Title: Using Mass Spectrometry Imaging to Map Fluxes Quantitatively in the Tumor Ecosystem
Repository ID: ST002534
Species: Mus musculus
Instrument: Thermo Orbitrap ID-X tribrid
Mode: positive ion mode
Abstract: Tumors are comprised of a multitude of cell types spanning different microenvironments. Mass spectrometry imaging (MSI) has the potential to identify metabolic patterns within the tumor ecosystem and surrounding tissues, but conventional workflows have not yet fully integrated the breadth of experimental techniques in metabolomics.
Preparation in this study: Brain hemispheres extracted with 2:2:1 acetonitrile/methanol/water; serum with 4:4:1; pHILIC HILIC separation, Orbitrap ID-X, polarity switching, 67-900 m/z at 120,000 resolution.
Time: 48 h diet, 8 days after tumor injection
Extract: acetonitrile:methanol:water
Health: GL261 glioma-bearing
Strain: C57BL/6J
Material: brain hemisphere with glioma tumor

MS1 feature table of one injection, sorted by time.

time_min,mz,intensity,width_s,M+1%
1.79,132.056,1.6e4,26,-
1.79,123.098,1.6e4,21,-
1.79,88.112,1.5e4,24,-
1.79,116.143,1.4e4,47,-
1.79,118.086,1.3e4,34,-
1.79,133.063,1.3e4,21,-
1.79,574.318,1.1e4,9,-
1.79,96.044,1.1e4,11,-
1.79,83.060,9.9e3,17,-
1.79,111.055,9.5e3,19,-
1.79,199.181,9.4e3,17,-
1.79,193.143,9.1e3,26,-
1.79,508.376,6.7e3,8,-
1.79,113.107,6.6e3,34,-
1.79,394.295,6.5e3,10,-
1.79,125.071,6.1e3,17,-
1.79,625.551,5.9e3,15,-
1.79,667.562,5.4e3,10,-
1.79,124.084,5.1e3,8,-
1.79,151.086,4.4e3,17,-
1.79,134.081,4.2e3,30,-
1.79,627.535,4.0e3,19,-
1.79,134.071,3.3e3,27,-
1.79,126.091,3.1e3,19,-
1.83,239.139,5.1e4,17,10
1.83,494.324,4.8e4,9,25
1.83,370.295,4.5e4,7,-
1.83,468.309,4.5e4,7,-
1.83,130.085,3.0e4,6,-
1.83,416.337,3.0e4,5,-
1.83,296.135,2.8e4,6,-
1.83,203.139,2.4e4,9,-
1.83,540.366,2.4e4,7,-
1.83,430.348,2.3e4,7,-
1.83,430.849,2.3e4,7,-
1.83,171.113,2.1e4,21,-
1.83,442.353,2.0e4,9,-
1.83,444.368,1.8e4,7,-
1.83,482.361,1.7e4,9,-
1.83,343.295,1.4e4,6,-
1.83,120.081,1.2e4,5,-
1.83,166.086,1.2e4,13,-
1.83,110.060,7.2e3,9,-
1.83,70.065,6.4e3,11,-
1.83,313.176,4.5e3,43,-
1.83,131.048,4.3e3,37,-
1.83,106.065,3.5e3,19,-
1.86,153.064,6.0e4,11,-
1.86,215.139,4.5e4,5,-
1.86,154.048,4.2e4,5,-
1.86,144.066,3.1e4,11,-
1.86,635.159,2.9e4,5,-
1.86,173.477,2.8e4,13,-
1.86,93.045,2.2e4,5,-
1.86,330.228,2.1e4,5,-
1.86,150.055,2.1e4,9,-
1.86,170.118,2.0e4,9,-
1.86,619.163,1.5e4,5,-
1.86,116.071,1.3e4,13,-
1.86,83.060,1.2e4,13,-
1.86,86.060,1.1e4,20,-
1.86,253.118,9.6e3,5,-
1.86,102.055,9.0e3,9,-
1.86,219.080,8.2e3,11,-
1.86,421.343,7.6e3,17,-
1.86,118.065,7.4e3,11,-
1.86,132.102,7.2e3,19,-
1.86,131.118,6.7e3,17,-
1.86,659.484,6.5e3,29,-
1.86,126.055,5.6e3,17,-
1.86,127.086,4.9e3,21,-
1.86,97.065,4.8e3,43,-
1.86,163.075,3.7e3,7,-
1.89,380.256,4.1e4,7,17
1.89,282.120,2.1e4,7,-
1.89,106.053,1.3e4,15,-
1.89,133.063,1.2e4,22,-
1.89,658.239,9.7e3,5,-
1.89,90.055,8.4e3,22,-
1.89,245.149,6.8e3,13,-
1.89,93.034,5.3e3,39,-
1.89,156.102,2.9e3,22,-
1.95,242.100,3.4e4,9,-
1.95,221.118,1.3e4,7,-
1.95,324.092,1.2e4,9,-
1.95,203.111,7.9e3,9,-
1.95,318.135,7.3e3,11,-
1.95,152.107,5.3e3,43,-
1.98,212.092,3.8e4,11,-
1.98,242.284,2.9e4,27,-
1.98,190.107,8.8e3,15,-
1.98,201.039,6.4e3,13,-
1.98,97.076,3.5e3,28,-
1.98,160.097,3.4e3,18,-
1.98,113.071,3.4e3,36,-
1.98,115.087,2.4e3,30,-
2.01,142.086,8.4e3,7,-
2.01,199.180,7.2e3,30,-
2.01,175.108,3.8e3,18,-
2.01,195.088,3.1e3,28,-
2.01,106.048,2.6e3,7,-
2.01,109.101,2.6e3,36,-
2.01,344.759,2.5e3,15,-
2.01,416.214,2.1e3,9,-
2.04,91.028,2.8e4,15,-
2.04,99.055,5.7e3,7,-
2.04,88.076,5.5e3,26,-
2.04,615.458,4.9e3,41,-
2.04,103.131,2.7e3,34,-
2.04,204.089,2.2e3,18,-
2.04,172.133,2.0e3,16,-
2.04,745.556,2.0e3,7,-
2.07,171.076,2.8e4,13,6
2.07,488.358,2.6e4,24,28
2.07,338.342,1.6e4,24,31
2.07,137.046,1.5e4,9,-
2.07,252.109,1.4e4,15,-
2.07,302.196,1.2e4,18,15
2.07,424.363,1.2e4,22,29
2.07,93.045,1.1e4,18,-
2.07,162.076,1.0e4,13,-
2.07,371.316,9.1e3,30,-
2.07,89.060,9.1e3,20,-
2.07,556.442,8.7e3,24,44
2.07,195.123,7.6e3,15,-
2.07,283.129,7.5e3,15,-
2.07,533.388,6.9e3,28,-
2.07,80.037,6.5e3,24,-
2.07,107.060,6.5e3,11,-
2.07,336.311,6.3e3,20,-
2.07,420.332,6.2e3,9,-
2.07,91.054,5.4e3,21,-
2.07,113.107,5.0e3,7,-
2.07,123.964,4.7e3,26,-
2.07,258.170,4.4e3,15,-
2.07,95.085,3.9e3,26,-
2.07,452.394,3.7e3,26,-
2.07,140.082,3.5e3,34,-
2.07,77.026,3.5e3,33,-
2.07,105.040,3.4e3,51,-
2.07,774.600,3.0e3,18,-
2.07,77.013,2.9e3,20,-
2.07,100.112,2.8e3,32,-
2.07,391.284,2.7e3,17,-
2.07,214.099,2.7e3,24,-
2.07,840.572,2.5e3,13,-
2.07,149.023,2.5e3,18,-
2.07,667.589,2.4e3,9,-
2.07,423.183,2.3e3,30,-
2.10,620.437,1.3e4,24,-
2.10,400.306,1.2e4,22,28
2.10,88.112,1.2e4,13,-
2.10,132.102,6.4e3,28,-
2.10,356.279,5.5e3,24,-
2.10,108.068,4.6e3,13,-
2.10,246.161,4.0e3,11,-
2.10,227.183,3.1e3,24,-
2.10,219.174,3.0e3,32,-
2.10,540.447,3.0e3,18,-
2.10,106.040,2.3e3,26,-
2.10,227.128,2.2e3,26,-
2.13,246.166,4.9e4,9,10
2.13,246.164,1.5e4,20,-
2.13,304.212,1.2e4,38,-
2.13,118.086,9.0e3,15,-
2.13,144.066,7.5e3,15,-
2.13,114.054,5.0e3,30,-
2.13,352.321,4.2e3,22,-
2.13,129.102,4.0e3,11,-
2.13,86.096,3.9e3,22,-
2.13,145.985,3.8e3,36,-
2.13,838.561,3.8e3,18,-
2.16,532.385,2.4e4,24,-
2.16,444.332,2.1e4,26,28
2.16,203.085,1.7e4,47,-
2.16,132.056,1.4e4,11,17
2.16,83.060,9.8e3,13,-
2.16,512.416,9.5e3,26,33
2.16,113.035,9.1e3,9,-
2.16,163.075,7.8e3,24,-
2.16,205.118,7.4e3,13,-
2.16,380.337,7.3e3,26,-
2.16,244.191,7.1e3,24,-
2.16,103.075,6.5e3,9,-
2.16,319.284,5.9e3,24,-
2.16,116.037,5.9e3,22,-
2.16,130.086,5.3e3,28,-
2.16,180.032,4.5e3,7,-
2.16,152.070,4.2e3,23,-
2.16,644.494,3.9e3,30,-
2.16,680.480,3.6e3,24,-
2.16,383.218,3.5e3,24,-
2.16,120.065,3.3e3,30,-
2.16,152.057,3.2e3,20,-
2.16,84.044,3.2e3,45,-
2.16,126.066,3.0e3,32,-
2.16,383.278,3.0e3,30,-
2.16,402.409,2.9e3,26,-
2.16,372.319,2.9e3,17,-
2.16,306.181,2.5e3,19,-
